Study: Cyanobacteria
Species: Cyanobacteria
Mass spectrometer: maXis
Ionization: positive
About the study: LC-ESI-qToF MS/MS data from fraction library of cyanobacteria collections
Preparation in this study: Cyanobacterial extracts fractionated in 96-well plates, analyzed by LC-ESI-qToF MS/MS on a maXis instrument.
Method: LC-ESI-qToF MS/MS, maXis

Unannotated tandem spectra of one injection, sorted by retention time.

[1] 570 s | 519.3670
m/z (Th),Rel. Int.
177.0182,9
182.1256,11
186.0873,9
187.1123,11
191.0642,9
198.1076,10
270.3140,20
274.0616,15
378.3032,9
473.3321,10
505.3448,9
517.3524,28
517.3688,30
519.3651,100

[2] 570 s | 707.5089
m/z (Th),Rel. Int.
175.1141,9
222.1541,8
226.9577,8
255.0489,10
323.2472,8
353.2315,14
354.2247,8
375.2203,8
409.2519,18
410.2530,9
435.2707,8
558.3119,9
705.4686,22
707.5042,100

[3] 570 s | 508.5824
m/z (Th),Rel. Int.
183.1342,9
260.0862,10
263.9393,9
333.2976,11
399.2457,9
415.3563,9
419.3125,9
448.7147,9
450.7998,9
456.0551,9
490.3772,8
505.3408,12
506.3722,21
508.5806,100

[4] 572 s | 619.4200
m/z (Th),Rel. Int.
95.0470,12
121.9592,10
226.9460,15
243.1349,11
253.1040,12
273.0706,12
291.2216,11
310.3177,11
319.2213,12
391.2093,11
474.2696,20
616.4100,20
617.3998,16
619.4146,100

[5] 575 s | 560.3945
m/z (Th),Rel. Int.
175.1135,2
196.0983,2
199.0746,2
209.1380,3
210.1369,2
214.1664,2
267.1688,2
327.1835,2
353.2361,2
448.2654,3
501.3645,2
557.4112,2
558.3705,2
560.3904,100

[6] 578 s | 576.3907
m/z (Th),Rel. Int.
207.1416,18
215.1378,18
239.0861,18
239.2462,20
270.2426,18
287.1648,17
305.1765,19
435.1039,22
514.4268,19
556.4250,19
573.3741,39
573.8411,18
574.4015,35
576.3900,100

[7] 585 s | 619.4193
m/z (Th),Rel. Int.
235.0920,15
243.1413,4
288.0346,5
335.2513,4
360.2256,4
361.2501,5
374.2572,5
465.3682,4
615.4146,5
616.4204,6
616.4868,5
617.3509,5
617.4147,51
619.4180,100

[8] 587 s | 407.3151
m/z (Th),Rel. Int.
92.9880,8
111.1119,9
129.0695,7
184.8920,8
188.1019,11
246.3110,9
330.2338,7
337.1893,7
348.2278,7
364.2790,7
400.1611,7
405.1690,8
405.3427,8
407.3118,100

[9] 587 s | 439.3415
m/z (Th),Rel. Int.
95.0878,6
155.0540,6
169.1554,7
171.9678,6
212.1477,8
238.9266,6
315.1542,7
353.2337,7
383.1695,6
396.4154,7
397.2282,8
437.2329,64
437.3829,6
439.3370,100

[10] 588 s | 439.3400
m/z (Th),Rel. Int.
128.9657,3
155.0864,3
239.1423,3
255.0175,3
286.3035,3
308.3407,3
330.6902,2
390.7733,3
399.2742,3
404.0009,3
424.4196,10
437.2357,20
437.3226,5
439.3386,100

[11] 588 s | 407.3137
m/z (Th),Rel. Int.
134.9995,8
181.0504,8
184.8895,10
277.1647,8
321.2505,7
322.2501,8
327.2284,8
333.2722,8
365.2335,10
366.2879,9
391.3244,8
393.4020,7
405.2156,15
407.3141,100

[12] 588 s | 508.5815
m/z (Th),Rel. Int.
109.0657,7
197.0979,7
209.1351,8
226.9533,6
235.9000,6
239.1053,8
270.3285,7
358.2682,7
384.1953,8
437.2419,8
442.4220,7
506.3718,7
506.7918,7
508.5818,100

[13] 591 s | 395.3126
m/z (Th),Rel. Int.
100.9994,6
103.0338,5
125.1316,5
135.0802,6
145.0975,5
157.0979,4
161.0641,6
161.1273,5
225.1723,5
294.1843,5
392.3481,5
393.2103,36
393.3309,8
395.3125,100

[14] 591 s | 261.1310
m/z (Th),Rel. Int.
259.0472,5
259.0749,8
259.1118,6
261.1289,100

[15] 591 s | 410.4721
m/z (Th),Rel. Int.
117.0528,6
149.0560,7
150.1393,7
152.1114,6
159.2003,7
174.9377,6
179.1084,7
217.1073,7
219.1736,6
313.2912,6
392.3717,8
393.3619,7
394.3771,6
410.4711,100

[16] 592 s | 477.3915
m/z (Th),Rel. Int.
123.0784,31
125.0626,24
131.0874,25
139.0729,25
177.0950,28
179.0699,26
208.7578,26
247.1112,30
434.2042,31
437.2870,26
445.3695,100
459.2741,38
475.3659,37
477.3901,91

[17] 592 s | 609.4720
m/z (Th),Rel. Int.
113.0180,7
282.2139,18
297.1995,10
323.2181,100
324.2220,21
351.2515,33
435.3448,35
436.3449,7
437.3552,9
479.3328,14
563.4578,8
607.3844,12
607.4709,7
609.4692,28

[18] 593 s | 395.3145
m/z (Th),Rel. Int.
95.0819,8
143.0786,8
157.0952,7
259.0565,8
273.0704,7
296.2529,8
314.2957,7
357.1154,7
357.2809,9
392.3634,8
393.2110,91
393.2931,12
393.3285,11
395.3113,100

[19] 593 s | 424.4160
m/z (Th),Rel. Int.
107.0830,9
137.1164,7
161.0941,7
179.1098,9
233.2352,8
279.0759,11
286.3107,7
288.9131,7
367.1788,13
387.2824,8
405.3638,7
410.3695,7
422.3293,7
424.4165,100

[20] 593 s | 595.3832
m/z (Th),Rel. Int.
142.0733,13
165.0566,12
170.1194,13
189.0802,11
282.0630,11
301.2169,11
323.2181,18
433.2214,11
525.2863,13
530.4445,11
592.3761,17
593.3885,15
593.4736,16
595.3814,100

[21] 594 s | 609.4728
m/z (Th),Rel. Int.
113.0169,3
177.1239,4
282.2139,7
297.2047,5
323.2187,100
324.2218,25
351.2510,6
435.3420,17
436.3480,8
437.3576,7
563.4622,6
606.4225,4
607.4069,4
609.4681,12

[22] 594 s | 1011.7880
m/z (Th),Rel. Int.
226.9558,5
277.2092,8
295.2193,5
508.5847,6
517.3843,100
518.3904,31
519.3904,5
521.3964,6
522.5963,14
541.3599,7
659.4438,6
682.5124,6
1008.6830,6
1009.6691,7

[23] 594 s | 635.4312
m/z (Th),Rel. Int.
184.1402,11
191.1012,61
192.1201,12
226.9460,19
253.1087,10
345.2034,20
373.1259,12
430.9218,17
433.2715,14
548.2884,11
569.3174,21
632.4578,11
633.4404,31
635.4263,100

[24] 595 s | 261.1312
m/z (Th),Rel. Int.
161.1248,7
174.1357,7
191.1056,6
202.8704,7
259.0794,13
259.1128,9
259.1467,8
261.1296,100

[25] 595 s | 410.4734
m/z (Th),Rel. Int.
143.0812,9
168.1138,7
201.1645,7
250.1712,7
317.7033,9
365.2863,9
366.2761,7
383.3332,7
391.3658,12
394.4089,7
407.9867,8
408.1998,7
408.2951,12
410.4710,100

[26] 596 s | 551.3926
m/z (Th),Rel. Int.
103.0357,9
199.0948,9
218.1260,10
263.1633,29
323.2142,14
325.2036,9
355.2486,10
375.2740,12
376.2462,9
394.2542,11
421.2574,20
548.8549,9
549.3816,25
551.3882,100

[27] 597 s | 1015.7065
m/z (Th),Rel. Int.
517.3856,100
518.3878,50
519.3910,14
520.3964,4
521.3793,2
522.5947,9
523.5967,4
568.4285,2
1011.6769,3
1011.7783,4
1012.7894,3
1013.7051,3
1013.7756,2
1015.6960,6

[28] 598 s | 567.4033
m/z (Th),Rel. Int.
147.1134,7
158.9660,7
209.0741,8
215.1175,8
226.9488,8
268.1234,7
293.1696,13
361.2761,9
432.2857,8
435.2869,8
565.3479,10
565.3647,10
565.3983,13
567.4001,100

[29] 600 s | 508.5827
m/z (Th),Rel. Int.
81.0744,6
180.0767,5
184.0998,5
200.1608,5
256.2966,12
276.1514,6
281.1682,6
327.2208,6
369.2379,6
463.3867,5
505.3737,7
506.4099,7
506.5613,8
508.5787,100

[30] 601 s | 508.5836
m/z (Th),Rel. Int.
195.1055,4
199.0863,3
205.1158,5
256.2975,3
259.1079,3
281.2013,3
309.2318,3
391.1423,4
455.3537,3
488.3887,5
505.3336,3
506.3397,4
506.3893,5
508.5814,100

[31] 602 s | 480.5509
m/z (Th),Rel. Int.
125.0491,2
129.9821,2
179.1055,3
206.2147,3
242.2872,3
307.2469,2
327.2995,2
362.6961,2
407.7328,2
427.4905,2
440.3050,4
477.3425,5
478.3662,4
480.5482,100

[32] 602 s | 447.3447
m/z (Th),Rel. Int.
133.0980,9
149.1263,8
173.0341,9
191.0613,11
196.1067,8
226.9466,8
249.1425,9
269.1869,8
308.8888,10
405.3045,12
443.0992,8
444.3288,9
445.3365,12
447.3425,100

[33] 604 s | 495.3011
m/z (Th),Rel. Int.
226.9518,2
270.3108,3
311.2933,2
362.9240,4
363.7812,3
383.4303,3
417.3624,3
477.3956,3
492.3733,4
492.5503,5
493.2790,2
493.3136,4
493.3992,3
495.2993,100

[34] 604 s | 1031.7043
m/z (Th),Rel. Int.
367.2106,5
485.2491,5
495.2924,5
565.4120,6
685.4570,6
686.4615,8
716.4358,6
717.4656,7
824.9190,6
1013.6916,12
1027.6698,21
1028.6741,26
1029.6884,73
1031.6985,100

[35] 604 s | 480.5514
m/z (Th),Rel. Int.
138.0550,3
189.0940,3
225.2230,3
256.2993,3
291.1266,3
349.1939,3
413.2616,13
414.2671,6
440.3179,3
443.3217,3
452.2419,3
477.3556,3
478.3813,3
480.5484,100

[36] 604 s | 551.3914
m/z (Th),Rel. Int.
191.1026,16
282.2173,19
286.1762,8
323.2166,15
361.2016,7
413.2758,10
435.3432,14
481.2529,9
493.3505,15
494.3579,7
533.3816,10
549.3409,8
549.4090,21
551.3883,100

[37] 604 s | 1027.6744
m/z (Th),Rel. Int.
268.0845,13
349.1973,15
367.2071,16
413.2646,15
551.3965,15
552.3907,22
641.4412,16
701.4531,14
703.4656,20
717.4528,14
752.2295,14
1024.6100,17
1025.6152,18
1027.6660,100

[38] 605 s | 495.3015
m/z (Th),Rel. Int.
97.0639,2
139.1115,2
158.9666,2
226.9514,4
292.1732,2
312.3223,2
369.8417,2
455.4638,2
478.4287,3
489.9907,2
492.5480,5
493.3904,5
493.5084,2
495.2988,100

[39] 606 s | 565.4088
m/z (Th),Rel. Int.
158.9602,10
173.0806,23
174.0860,10
187.1093,10
226.9541,20
337.2946,12
361.2639,23
362.9225,12
373.2792,11
409.2533,13
435.2684,21
436.2691,18
563.4629,18
565.4083,100

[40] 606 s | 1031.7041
m/z (Th),Rel. Int.
142.0661,7
226.9514,7
367.2045,12
417.1261,7
533.9982,10
641.4420,7
685.4610,11
704.4774,9
719.4590,9
1015.7297,8
1027.6736,30
1028.6639,20
1029.6813,95
1031.6951,100

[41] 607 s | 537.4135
m/z (Th),Rel. Int.
107.0521,4
150.0612,4
151.0674,4
268.9618,4
283.3329,5
388.8548,4
407.1746,5
495.2986,28
496.3075,13
497.3008,5
521.5573,4
535.4008,11
535.4603,4
537.4097,100

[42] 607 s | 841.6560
m/z (Th),Rel. Int.
226.9485,6
301.1401,13
413.2633,99
414.2678,32
415.2717,8
447.3915,5
449.3956,4
451.3738,100
451.4971,5
452.3808,34
453.3740,4
455.2838,5
508.5760,6
527.3231,4

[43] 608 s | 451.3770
m/z (Th),Rel. Int.
155.0292,6
167.0702,5
171.0086,5
275.0840,6
304.9073,5
311.2196,6
336.9114,5
388.6549,6
413.2620,27
448.3437,7
449.1973,6
449.3923,11
449.7524,7
451.3755,100

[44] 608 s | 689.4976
m/z (Th),Rel. Int.
149.0171,10
153.0603,13
222.1214,10
233.1169,10
335.2172,21
349.0675,11
362.9429,10
451.3747,10
471.2991,10
685.4423,16
686.4611,12
687.3870,15
687.4730,16
689.4949,100

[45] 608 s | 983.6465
m/z (Th),Rel. Int.
131.1057,9
404.1963,7
472.3410,7
509.3122,7
522.6003,9
523.6117,7
549.4235,10
594.4178,8
657.3954,14
713.4960,7
979.5789,9
980.6002,7
981.6146,9
983.6443,100

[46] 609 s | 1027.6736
m/z (Th),Rel. Int.
259.1850,18
335.2314,20
367.2093,35
686.4714,17
699.4449,19
701.4590,24
703.4846,52
719.4716,18
720.4885,17
1014.6891,17
1024.6591,18
1025.6598,26
1025.7100,17
1027.6703,100

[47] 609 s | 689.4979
m/z (Th),Rel. Int.
194.8127,5
217.1510,6
321.2349,9
335.2238,5
353.2554,5
362.9271,5
377.2604,7
391.2472,14
393.2559,5
685.4474,8
686.4304,6
687.4317,11
687.4896,19
689.4962,100

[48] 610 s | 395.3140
m/z (Th),Rel. Int.
107.0850,9
135.1170,7
179.1107,7
199.1761,8
226.9555,7
247.2516,8
278.0360,7
283.2373,9
291.1840,8
351.2271,7
392.2883,7
392.9824,11
393.2090,81
395.3139,100

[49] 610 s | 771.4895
m/z (Th),Rel. Int.
175.0322,11
185.1362,12
226.9454,15
227.1055,11
258.0835,12
362.9310,12
467.3574,14
498.8990,13
519.2462,11
553.2510,12
634.8744,11
725.4501,11
769.5121,18
771.4858,100

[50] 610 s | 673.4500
m/z (Th),Rel. Int.
161.1396,10
173.1299,10
187.1148,14
258.0931,9
261.1042,10
340.1958,10
355.2845,11
455.3024,12
566.3705,10
670.4238,17
670.4646,15
671.4012,16
671.4834,16
673.4441,100

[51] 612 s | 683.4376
m/z (Th),Rel. Int.
119.0793,8
173.0760,10
175.0823,10
333.1224,10
337.2747,10
355.1960,9
398.2835,9
459.2864,9
529.2853,9
616.2684,8
663.4495,15
679.9507,10
681.4672,17
683.4382,100

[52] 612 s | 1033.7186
m/z (Th),Rel. Int.
207.1362,6
353.2266,6
367.2035,7
522.5925,5
549.4384,4
561.3663,5
689.4901,6
701.4651,5
703.4759,4
1016.7263,5
1029.6859,16
1030.6946,21
1031.6991,67
1033.7126,100

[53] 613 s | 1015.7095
m/z (Th),Rel. Int.
179.0977,8
249.1458,12
349.1964,8
493.2703,11
532.3857,17
701.4587,14
703.4667,18
704.4704,9
1011.6002,17
1011.6732,35
1012.6754,34
1013.6053,15
1013.6871,31
1015.7026,100

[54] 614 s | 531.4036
m/z (Th),Rel. Int.
107.0892,12
146.0964,12
174.1302,13
224.1399,11
245.0627,10
251.0815,11
273.1445,11
404.3240,11
460.3919,10
513.3263,11
529.3114,12
529.3755,19
529.8273,18
531.3981,100

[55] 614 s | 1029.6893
m/z (Th),Rel. Int.
214.0912,9
226.9506,13
354.2267,10
359.2173,10
432.9398,10
494.3225,11
685.4492,12
699.4310,12
703.4749,29
957.6162,10
1012.3617,10
1013.6880,12
1027.6639,26
1029.6769,100

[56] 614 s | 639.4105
m/z (Th),Rel. Int.
122.1108,9
177.1078,11
232.1331,10
271.0828,11
283.0667,10
283.2666,10
303.1406,10
355.2778,13
398.8438,12
569.3110,16
622.4700,11
636.4326,11
637.4436,18
639.4067,100

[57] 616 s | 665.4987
m/z (Th),Rel. Int.
192.1080,11
295.1848,12
325.1315,12
350.1969,12
353.2238,16
355.2812,11
513.8489,12
565.3334,12
661.4492,13
662.4229,14
662.4714,14
663.4289,17
663.4642,22
665.4926,100

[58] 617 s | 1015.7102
m/z (Th),Rel. Int.
335.2163,4
379.2668,4
481.3930,5
613.4445,4
615.4593,5
685.4710,5
686.4846,5
703.4719,15
704.4639,6
1011.6606,10
1012.6752,8
1013.6821,19
1013.7790,4
1015.7020,100

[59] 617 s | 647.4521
m/z (Th),Rel. Int.
226.9553,3
239.1530,3
255.1373,3
313.2708,11
335.1812,38
336.1852,12
381.3122,4
391.2056,9
392.2118,4
409.2139,4
443.8991,3
644.4489,8
645.4673,38
647.4493,100

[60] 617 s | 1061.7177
m/z (Th),Rel. Int.
213.0902,9
352.2607,7
371.1937,9
374.2022,7
549.3926,9
632.5150,7
703.4861,11
747.3881,10
749.4734,8
1045.6350,8
1057.6700,12
1058.6802,7
1059.6924,22
1061.7095,100

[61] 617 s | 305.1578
m/z (Th),Rel. Int.
189.1346,8
218.1080,7
221.1164,7
289.1732,6
291.1769,7
303.0978,15
303.1262,6
305.1577,100

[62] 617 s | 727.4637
m/z (Th),Rel. Int.
177.0866,12
187.1172,10
209.0421,9
211.1712,9
217.1068,17
243.1313,13
252.8661,14
262.1857,9
301.1404,9
339.2856,9
724.4570,9
725.4460,21
725.5380,11
727.4589,100

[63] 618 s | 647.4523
m/z (Th),Rel. Int.
251.0844,1
313.2710,1
335.1826,11
336.1844,2
337.1891,1
391.2063,2
392.2073,2
393.2006,1
453.2365,1
583.3345,1
644.4591,2
645.3958,1
645.4678,7
647.4490,100

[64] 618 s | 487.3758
m/z (Th),Rel. Int.
128.0852,6
133.0979,6
150.1366,5
211.0557,5
216.9223,4
231.1321,11
279.1721,5
300.2123,5
366.1610,5
429.3235,4
484.4007,4
485.2771,10
485.8010,15
487.3736,100

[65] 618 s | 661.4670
m/z (Th),Rel. Int.
211.1974,9
256.0475,10
349.1938,15
350.2020,14
417.2236,10
418.3057,11
481.4808,9
620.4105,11
647.4747,9
658.2968,13
658.3840,11
658.4567,13
659.4479,18
661.4607,100

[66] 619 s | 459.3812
m/z (Th),Rel. Int.
122.0954,9
174.0356,6
179.1054,7
182.0796,6
205.1225,7
265.2598,6
289.0855,6
309.8793,6
389.1763,7
391.3546,7
416.3054,7
456.3222,7
457.3102,7
459.3792,100

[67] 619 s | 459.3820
m/z (Th),Rel. Int.
135.0776,3
150.0951,3
163.0324,3
163.0705,3
244.1410,3
267.1723,3
320.8588,3
417.3102,4
418.3241,4
456.3177,5
456.3786,3
457.2717,6
457.3836,3
459.3781,100

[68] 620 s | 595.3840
m/z (Th),Rel. Int.
173.0784,11
191.1030,23
284.3033,12
292.9015,14
341.2178,16
356.2091,14
509.2797,12
526.3057,11
592.3871,15
592.4675,20
593.3281,20
593.3995,35
593.4687,29
595.3825,100

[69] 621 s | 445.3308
m/z (Th),Rel. Int.
125.1313,5
151.1626,5
155.1801,6
260.8824,6
285.1868,5
299.0100,5
299.1545,5
403.2980,7
415.3678,4
442.2487,4
442.4414,6
443.2393,7
443.3238,8
445.3274,100

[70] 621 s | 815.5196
m/z (Th),Rel. Int.
175.1006,13
314.9415,12
324.2744,13
326.1902,11
335.2251,11
388.8505,11
391.2246,12
434.3320,12
445.3222,11
457.3133,11
777.3653,11
812.5394,14
813.5349,19
815.5150,100

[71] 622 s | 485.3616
m/z (Th),Rel. Int.
144.0830,3
231.2037,3
235.1608,2
352.9087,3
395.2138,3
465.5276,3
482.2656,5
482.3637,3
482.3929,5
482.5314,7
483.2692,8
483.3626,5
483.5464,3
485.3615,100

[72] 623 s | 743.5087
m/z (Th),Rel. Int.
193.0920,6
291.1611,10
309.1835,6
312.2111,7
321.1629,6
606.4473,6
615.3772,7
661.3817,7
673.4230,8
688.4227,7
722.3036,7
725.4952,6
741.4965,24
743.5078,100

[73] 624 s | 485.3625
m/z (Th),Rel. Int.
125.1252,3
231.1332,4
254.2809,3
441.2928,4
464.5110,3
474.2994,3
481.5353,4
482.2679,4
482.5253,6
482.5604,6
483.2643,3
483.3140,4
483.5657,7
485.3607,100

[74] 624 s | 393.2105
m/z (Th),Rel. Int.
124.9494,5
158.9597,11
194.1584,6
228.1123,5
245.1571,6
256.2270,7
277.2545,6
348.2954,5
391.2066,8
391.3139,8
393.2104,100

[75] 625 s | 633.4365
m/z (Th),Rel. Int.
158.9603,3
199.0583,3
226.9469,5
266.2236,3
267.1240,3
349.1982,16
350.2035,4
362.9252,4
377.2314,5
405.2280,3
406.2324,5
430.9106,7
485.3718,3
633.4316,100

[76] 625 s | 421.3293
m/z (Th),Rel. Int.
106.0844,24
133.0866,22
149.0194,38
151.0920,54
211.2410,20
303.2348,22
308.3286,100
319.0774,20
380.2945,20
403.3790,29
419.1166,21
419.1551,21
419.2973,23
421.3248,84

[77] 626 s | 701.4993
m/z (Th),Rel. Int.
141.0031,5
158.9602,7
226.9510,15
319.2160,5
362.9294,5
388.4467,7
425.3452,7
430.9149,13
498.8971,6
633.4272,6
697.4295,8
698.4617,5
699.4389,10
701.4951,100

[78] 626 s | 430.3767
m/z (Th),Rel. Int.
147.1134,20
149.0174,14
158.9622,31
163.1125,15
175.1134,19
211.1427,24
213.1633,18
226.9501,48
273.2646,15
388.2977,15
411.3561,15
427.3664,75
428.3690,25
430.3741,100

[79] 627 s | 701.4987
m/z (Th),Rel. Int.
171.1175,12
189.0498,8
266.1030,8
419.2381,9
430.9222,12
469.3686,8
498.9071,10
589.3701,11
633.4227,8
664.9413,8
699.3759,9
699.4364,9
699.4840,11
701.4943,100

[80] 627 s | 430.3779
m/z (Th),Rel. Int.
145.0996,13
146.1034,10
158.9611,27
165.0871,10
189.1237,10
221.1638,14
226.9521,52
229.1615,9
426.1864,9
427.2731,14
427.3631,100
428.2910,17
428.3619,29
430.3772,57

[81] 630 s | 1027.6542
m/z (Th),Rel. Int.
151.1165,11
228.9544,12
229.1200,13
243.9396,13
262.0512,11
499.2163,12
522.6008,15
543.1123,14
673.4358,11
829.5336,14
1023.6482,15
1024.6714,14
1025.6976,20
1027.6460,100

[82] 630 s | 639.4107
m/z (Th),Rel. Int.
126.0260,8
140.0453,8
158.9594,8
169.0596,8
249.1492,8
261.1241,9
262.1350,8
311.1777,8
373.2300,9
385.2004,9
569.3193,8
637.4108,11
637.4553,18
639.4099,100

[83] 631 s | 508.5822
m/z (Th),Rel. Int.
120.0455,3
134.0963,3
151.1063,3
223.0802,3
256.2927,5
265.2500,3
270.3166,4
343.0725,3
449.3591,3
459.2348,3
505.2186,3
506.3390,3
506.5647,5
508.5794,100

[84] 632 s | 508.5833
m/z (Th),Rel. Int.
132.0346,3
155.0636,3
191.1024,3
256.2959,7
270.3112,3
306.8874,3
437.2403,3
464.3673,3
476.4888,3
489.3122,3
492.4166,3
505.4467,3
506.4193,4
508.5798,100

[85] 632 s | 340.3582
m/z (Th),Rel. Int.
125.0534,4
165.0513,4
173.0418,4
301.1371,4
320.2726,5
336.3228,5
340.3562,100

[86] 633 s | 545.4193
m/z (Th),Rel. Int.
207.0241,10
242.9235,10
261.1106,11
266.1778,9
292.9016,9
334.1689,9
346.2131,9
402.2890,11
419.3116,10
430.2187,9
510.7766,10
543.4101,12
543.8207,11
545.4164,100

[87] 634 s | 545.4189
m/z (Th),Rel. Int.
208.1193,6
250.1011,6
255.1149,6
293.1364,10
318.1636,6
330.2401,7
361.2187,6
363.1732,7
366.8159,6
526.5315,6
526.8878,8
529.3760,12
543.3862,9
545.4156,100

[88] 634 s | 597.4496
m/z (Th),Rel. Int.
158.9715,10
162.0097,9
261.1490,8
325.1815,8
341.2114,18
343.2163,11
399.7299,7
499.7973,8
549.3530,8
593.1572,8
594.4398,9
594.5444,8
595.3818,100
597.4517,48

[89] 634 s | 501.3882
m/z (Th),Rel. Int.
158.9589,13
171.0940,10
181.0308,10
226.9507,40
227.9608,12
289.1359,18
312.3281,16
334.1106,12
362.9278,14
470.2830,12
498.3905,13
499.3531,13
499.5258,14
501.3878,100

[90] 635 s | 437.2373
m/z (Th),Rel. Int.
171.1409,11
184.8832,13
203.1221,8
217.9904,8
369.2089,8
375.3080,8
378.2862,7
393.3158,8
395.1115,9
434.2859,12
435.1906,7
435.2774,10
435.3382,8
437.2330,100

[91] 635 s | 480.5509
m/z (Th),Rel. Int.
254.2853,4
309.1050,6
326.1152,5
410.3283,5
439.2814,5
441.2992,37
442.2968,7
442.3845,5
442.7339,6
443.3048,7
477.4009,5
478.3956,6
478.4994,5
480.5478,100
